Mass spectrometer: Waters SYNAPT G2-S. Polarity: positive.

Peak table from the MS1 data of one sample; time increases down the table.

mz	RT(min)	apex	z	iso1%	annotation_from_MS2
110.009	0.56	4.5e4	-	-
170.093	0.62	5.5e4	1	8	C7H12N3O2+
130.087	0.62	8.8e3	-	-
109.077	0.62	5.7e3	-	-
144.103	0.71	5.7e6	1	9
166.085	0.71	1.3e5	-	-
182.058	0.71	1.2e5	-	-
114.067	0.71	1.1e5	-	-
161.100	0.71	4.8e3	-	-
217.155	0.77	8.0e4	-	-
156.078	0.77	8.8e3	-	-
212.103	0.77	7.1e3	-	-
552.189	0.77	6.1e3	-	-
110.072	0.77	3.2e3	-	-
187.058	0.77	2.6e3	-	-
205.068	0.77	2.6e3	-	-
124.088	0.77	2.1e3	-	-
211.072	0.85	2.5e4	-	-
267.059	0.85	8.2e3	-	-
144.066	0.85	7.2e3	-	-
152.032	0.85	7.0e3	-	-
130.051	0.85	4.5e3	-	-
204.087	0.85	4.0e3	-	-
158.118	0.85	3.9e3	-	-
215.017	0.90	1.2e5	1	6
236.999	0.90	2.1e4	1	6
137.047	0.90	1.3e4	-	-
393.983	0.90	1.2e4	-	-
142.087	0.90	1.1e4	-	-
340.103	0.90	9.0e3	-	-
423.009	0.90	7.0e3	-	-
252.972	0.90	6.9e3	-	-
290.135	0.90	5.3e3	-	-
415.965	0.90	4.3e3	-	-
226.119	0.90	3.4e3	-	-
328.956	0.90	2.6e3	-	-
166.073	0.98	4.6e4	1	7	C6H8N5O+
367.150	0.98	3.0e4	1	18
201.956	0.98	1.1e4	-	-
153.041	0.98	4.6e3	-	-
389.132	0.98	3.5e3	1	28
149.047	0.98	3.3e3	-	-
247.108	0.98	3.1e3	-	-
362.085	0.98	2.2e3	-	-
160.109	1.04	3.0e4	-	-
146.082	1.04	1.9e4	-	-
167.057	1.04	1.7e4	-	-
262.129	1.04	8.3e3	-	-
136.077	1.04	7.8e3	-	-
204.135	1.04	5.6e3	-	-
182.081	1.04	4.9e3	-	-
119.050	1.04	4.8e3	-	-
165.055	1.04	4.3e3	-	-
123.045	1.04	4.2e3	-	-
168.064	1.04	3.8e3	-	-
407.116	1.04	3.2e3	-	-
202.119	1.04	3.2e3	-	-
184.059	1.04	3.1e3	-	-
110.036	1.04	3.1e3	-	-
215.140	1.04	3.0e3	-	-
147.045	1.04	2.9e3	-	-
100.076	1.04	2.8e3	-	-
311.074	1.04	2.7e3	-	-
101.061	1.04	2.6e3	-	-
180.102	1.04	2.2e3	-	-
127.040	1.04	2.2e3	-	-
212.054	1.04	2.1e3	-	-
284.020	1.10	9.1e3	-	-
344.059	1.10	9.0e3	1	16
290.160	1.10	8.7e3	1	15
262.038	1.10	8.2e3	-	-
216.033	1.10	7.4e3	-	-
231.085	1.10	5.9e3	-	-
306.003	1.10	4.5e3	-	-
204.064	1.10	4.2e3	-	-
367.064	1.10	3.7e3	-	-
136.932	1.10	3.1e3	-	-
325.054	1.10	2.8e3	1	16
303.070	1.10	2.1e3	-	-
241.155	1.18	2.1e4	1	14
247.130	1.18	2.0e4	-	-
118.087	1.18	9.5e3	-	-
121.066	1.18	4.5e3	-	-
230.103	1.18	4.5e3	-	-
269.111	1.18	3.5e3	-	-
112.052	1.18	3.5e3	-	-
344.061	1.18	3.0e3	-	-
198.074	1.18	2.5e3	-	-
184.097	1.18	2.4e3	-	-
149.023	1.24	3.0e3	-	-
169.098	1.24	2.2e3	-	-
174.125	1.31	5.2e4	-	-
309.059	1.31	1.8e4	-	-
144.066	1.31	1.5e4	-	-
326.088	1.31	1.1e4	-	-
199.022	1.31	1.1e4	1	10
348.070	1.31	3.4e3	-	-
150.056	1.31	3.4e3	-	-
196.098	1.31	3.2e3	-	-
341.048	1.31	2.5e3	-	-
